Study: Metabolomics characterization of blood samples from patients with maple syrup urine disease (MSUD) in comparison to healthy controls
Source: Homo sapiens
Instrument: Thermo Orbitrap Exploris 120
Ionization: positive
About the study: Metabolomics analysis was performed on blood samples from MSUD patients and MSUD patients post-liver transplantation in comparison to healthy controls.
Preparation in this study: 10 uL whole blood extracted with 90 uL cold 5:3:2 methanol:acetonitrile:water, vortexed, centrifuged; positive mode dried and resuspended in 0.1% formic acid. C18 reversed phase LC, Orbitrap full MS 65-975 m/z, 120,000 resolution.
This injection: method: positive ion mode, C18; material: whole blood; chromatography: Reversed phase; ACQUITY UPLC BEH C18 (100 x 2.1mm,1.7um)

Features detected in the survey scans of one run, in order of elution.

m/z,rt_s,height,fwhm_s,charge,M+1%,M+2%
783.5147,421,9.0e5,3,-,-,-
344.2274,421,8.3e5,3,-,-,-
240.2324,421,1.0e6,4,-,-,-
128.1434,422,5.3e6,58,-,-,-
734.5600,422,2.7e6,12,-,-,-
772.5126,422,1.2e6,12,-,-,-
102.1469,422,3.1e6,6,-,-,-
88.1277,422,1.2e6,36,-,-,-
828.4670,423,1.3e6,11,-,-,-
456.3236,423,7.8e5,9,-,-,-
388.2532,423,9.7e5,22,-,-,-
318.2397,424,2.6e6,15,-,-,-
733.5563,424,8.6e6,13,-,-,-
111.0806,424,7.8e5,8,-,-,-
784.5840,425,3.5e6,11,1,54,-
282.2603,425,2.4e6,22,-,-,-
143.1259,425,1.6e6,9,-,-,-
84.0778,425,1.5e6,7,-,-,-
282.3660,425,1.4e6,8,-,-,-
302.2450,425,1.2e6,30,-,-,-
255.2507,425,9.5e5,24,-,-,-
268.2631,425,9.5e5,12,-,-,-
312.3165,425,9.2e5,8,-,-,-
463.3016,425,9.0e5,4,-,-,-
88.1093,425,8.5e5,5,-,-,-
258.2701,425,8.4e5,7,-,-,-
163.1480,425,8.3e5,14,-,-,-
754.5348,425,1.4e7,12,1,54,-
80.9483,425,1.2e7,14,-,-,-
770.5087,425,6.8e6,14,1,43,-
301.1405,425,6.8e6,33,-,-,-
282.2717,425,5.7e6,10,-,-,-
593.3859,425,4.3e6,48,1,45,-
706.5370,425,3.4e6,11,-,-,-
84.0669,425,1.6e6,9,-,-,-
449.1893,425,1.5e6,3,-,-,-
480.3105,425,1.0e6,12,-,-,-
500.3621,425,8.3e5,13,-,-,-
70.5688,425,7.9e5,22,-,-,-
455.4085,426,6.0e6,3,1,25,-
